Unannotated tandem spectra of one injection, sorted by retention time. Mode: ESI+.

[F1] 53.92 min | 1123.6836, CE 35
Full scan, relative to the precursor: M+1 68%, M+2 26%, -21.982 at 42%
994.604 <8>, 1037.652 <4>, 1065.644 <100>, 1105.643 <25>

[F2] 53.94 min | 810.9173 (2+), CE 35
666.154 <13>, 679.842 <30>, 680.481 <22>, 722.429 <6>, 723.091 <8>, 736.662 <100>, 788.095 <19>, 793.242 <8>, 1065.501 <6>, 1164.562 <16>, 1165.549 <8>, 1221.551 <7>

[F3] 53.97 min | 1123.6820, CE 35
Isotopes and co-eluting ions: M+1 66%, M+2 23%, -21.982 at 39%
994.625 <8>, 1037.616 <4>, 1065.636 <100>, 1095.632 <4>, 1105.683 <25>

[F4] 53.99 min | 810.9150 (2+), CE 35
665.883 <9>, 666.514 <7>, 680.061 <53>, 680.990 <4>, 722.585 <14>, 727.857 <5>, 736.590 <100>, 737.448 <9>, 788.112 <15>, 793.525 <8>, 1065.487 <7>, 1164.546 <17>, 1165.575 <9>, 1221.602 <6>

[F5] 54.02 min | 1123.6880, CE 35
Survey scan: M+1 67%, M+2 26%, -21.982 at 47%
994.604 <7>, 1037.614 <4>, 1065.630 <100>, 1105.679 <25>

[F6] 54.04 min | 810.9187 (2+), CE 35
308.192 <4>, 665.832 <14>, 666.482 <15>, 680.047 <81>, 681.064 <6>, 722.393 <14>, 723.053 <14>, 727.764 <8>, 736.348 <100>, 737.013 <67>, 788.142 <30>, 792.774 <5>, 793.617 <11>, 801.637 <6>, 994.454 <6>, 1065.478 <12>, 1066.536 <6>, 1164.550 <29>, 1165.574 <14>, 1221.581 <11>, 1222.589 <7>

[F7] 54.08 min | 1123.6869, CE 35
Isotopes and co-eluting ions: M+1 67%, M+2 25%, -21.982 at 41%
994.617 <9>, 1065.639 <100>, 1066.748 <4>, 1095.622 <4>, 1105.653 <24>

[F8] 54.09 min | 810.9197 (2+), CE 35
666.044 <14>, 679.884 <31>, 680.501 <24>, 722.388 <7>, 723.013 <6>, 727.652 <4>, 736.581 <100>, 737.462 <9>, 788.166 <19>, 793.722 <7>, 1065.481 <7>, 1164.514 <17>, 1165.547 <10>, 1221.541 <7>

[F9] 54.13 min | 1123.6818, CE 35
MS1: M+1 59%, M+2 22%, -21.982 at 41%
994.576 <8>, 1037.602 <4>, 1065.636 <100>, 1105.644 <24>

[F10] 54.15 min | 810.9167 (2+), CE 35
308.189 <4>, 666.096 <25>, 680.070 <83>, 681.025 <7>, 722.654 <22>, 727.737 <8>, 736.369 <100>, 737.007 <78>, 787.918 <17>, 788.614 <16>, 793.227 <14>, 794.090 <4>, 801.702 <6>, 994.433 <7>, 1065.511 <14>, 1066.525 <6>, 1164.530 <30>, 1165.548 <14>, 1221.562 <14>, 1222.611 <8>

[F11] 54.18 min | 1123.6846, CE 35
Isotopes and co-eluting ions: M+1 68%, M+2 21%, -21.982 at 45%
994.587 <8>, 1037.602 <4>, 1065.624 <100>, 1105.681 <26>

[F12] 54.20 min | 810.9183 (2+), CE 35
308.220 <4>, 666.079 <20>, 680.052 <76>, 680.899 <9>, 722.627 <18>, 727.620 <5>, 736.397 <100>, 737.012 <73>, 788.138 <27>, 792.830 <4>, 793.632 <14>, 801.714 <5>, 994.495 <6>, 1065.465 <12>, 1066.474 <6>, 1164.509 <25>, 1165.543 <16>, 1221.595 <12>, 1222.630 <7>

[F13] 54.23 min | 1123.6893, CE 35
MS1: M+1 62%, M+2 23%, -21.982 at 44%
994.590 <8>, 1065.662 <100>, 1066.634 <5>, 1105.648 <25>

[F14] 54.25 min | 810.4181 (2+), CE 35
666.100 <13>, 679.871 <33>, 680.491 <21>, 722.628 <12>, 727.747 <5>, 736.643 <100>, 787.851 <9>, 788.551 <10>, 793.556 <6>, 1065.476 <7>, 1164.515 <16>, 1165.573 <9>, 1221.608 <7>, 1222.638 <4>

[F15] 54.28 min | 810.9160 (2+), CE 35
308.102 <5>, 555.259 <4>, 666.054 <19>, 679.863 <48>, 680.505 <39>, 722.613 <23>, 727.730 <8>, 736.393 <100>, 737.010 <69>, 787.892 <21>, 788.663 <11>, 793.170 <12>, 801.777 <5>, 994.488 <8>, 1065.433 <15>, 1066.437 <5>, 1164.512 <32>, 1165.583 <15>, 1221.597 <12>, 1222.629 <5>

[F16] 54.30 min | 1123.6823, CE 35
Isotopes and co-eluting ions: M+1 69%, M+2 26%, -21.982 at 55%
994.593 <7>, 1037.652 <4>, 1065.652 <100>, 1105.687 <25>

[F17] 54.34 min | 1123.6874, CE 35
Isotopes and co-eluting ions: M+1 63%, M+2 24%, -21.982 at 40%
994.624 <8>, 1065.616 <100>, 1105.653 <24>

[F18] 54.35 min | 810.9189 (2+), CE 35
666.100 <13>, 680.083 <53>, 681.064 <4>, 722.641 <14>, 727.681 <5>, 736.587 <100>, 737.476 <9>, 788.153 <20>, 793.160 <8>, 994.473 <4>, 1065.458 <8>, 1164.504 <17>, 1165.604 <10>, 1221.545 <7>, 1222.554 <5>

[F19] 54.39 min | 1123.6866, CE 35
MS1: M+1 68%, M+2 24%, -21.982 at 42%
994.599 <8>, 1037.659 <4>, 1065.618 <100>, 1105.656 <24>

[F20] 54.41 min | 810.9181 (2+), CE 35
308.223 <4>, 666.149 <27>, 679.892 <51>, 680.556 <44>, 722.449 <13>, 723.156 <11>, 727.672 <7>, 728.386 <5>, 736.378 <100>, 737.107 <81>, 788.106 <31>, 792.973 <6>, 793.682 <11>, 801.717 <6>, 994.420 <8>, 1065.521 <15>, 1066.577 <5>, 1164.517 <30>, 1165.544 <15>, 1221.510 <10>, 1222.583 <7>

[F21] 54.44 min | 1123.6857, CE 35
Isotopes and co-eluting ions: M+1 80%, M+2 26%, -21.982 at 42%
994.600 <9>, 1037.636 <4>, 1065.605 <100>, 1105.631 <25>

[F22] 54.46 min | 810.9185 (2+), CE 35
666.073 <14>, 679.883 <30>, 680.521 <25>, 722.636 <14>, 736.595 <100>, 737.480 <8>, 788.060 <15>, 793.594 <7>, 994.402 <4>, 1065.490 <7>, 1164.508 <16>, 1165.550 <10>, 1221.630 <8>

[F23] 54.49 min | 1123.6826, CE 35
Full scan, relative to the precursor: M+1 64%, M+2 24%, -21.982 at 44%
994.591 <7>, 1037.648 <4>, 1065.587 <100>, 1105.673 <24>

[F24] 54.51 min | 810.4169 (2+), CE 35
665.844 <15>, 666.522 <10>, 680.061 <85>, 681.047 <8>, 722.618 <22>, 727.704 <7>, 736.347 <100>, 737.007 <73>, 788.141 <30>, 792.846 <5>, 793.694 <12>, 801.648 <7>, 994.486 <7>, 1065.501 <14>, 1066.510 <5>, 1164.547 <28>, 1165.578 <15>, 1221.592 <12>, 1222.578 <7>

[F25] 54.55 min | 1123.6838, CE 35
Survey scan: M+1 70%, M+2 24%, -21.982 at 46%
994.605 <7>, 1065.612 <100>, 1105.689 <24>

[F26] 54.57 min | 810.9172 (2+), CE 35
666.054 <15>, 679.822 <33>, 680.470 <29>, 722.642 <14>, 727.717 <4>, 736.601 <100>, 737.440 <9>, 788.106 <17>, 793.261 <9>, 994.505 <4>, 1065.512 <7>, 1164.498 <17>, 1165.551 <10>, 1221.581 <7>

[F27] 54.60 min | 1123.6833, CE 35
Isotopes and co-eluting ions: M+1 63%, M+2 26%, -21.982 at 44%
994.617 <7>, 1065.640 <100>, 1105.679 <24>

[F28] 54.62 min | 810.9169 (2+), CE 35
666.127 <23>, 679.841 <55>, 680.516 <41>, 722.741 <22>, 728.045 <7>, 736.398 <100>, 737.003 <75>, 788.120 <29>, 793.242 <11>, 801.714 <6>, 994.453 <6>, 1065.527 <12>, 1066.509 <7>, 1164.528 <29>, 1165.543 <18>, 1221.546 <11>, 1222.667 <7>

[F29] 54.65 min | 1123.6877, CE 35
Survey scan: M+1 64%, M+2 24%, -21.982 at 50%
994.605 <7>, 1065.633 <100>, 1105.668 <26>

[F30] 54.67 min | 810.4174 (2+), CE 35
665.907 <10>, 666.534 <8>, 680.045 <56>, 680.903 <6>, 722.637 <16>, 727.684 <5>, 736.580 <100>, 737.425 <12>, 788.087 <18>, 793.226 <10>, 801.818 <4>, 994.515 <4>, 1065.439 <9>, 1066.514 <4>, 1164.539 <20>, 1165.611 <8>, 1221.524 <7>, 1222.588 <5>

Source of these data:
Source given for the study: Eucalyptus camaldulensis
Acquired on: LTQ-FT (Thermo Fisher Scientific)
Sample: isolate: KDRI2022_SE32_EC0001; tissue: leaf; organism: Eucalyptus camaldulensis
Dataset: Eucalyptus camaldulensis leaf metabolite analysis
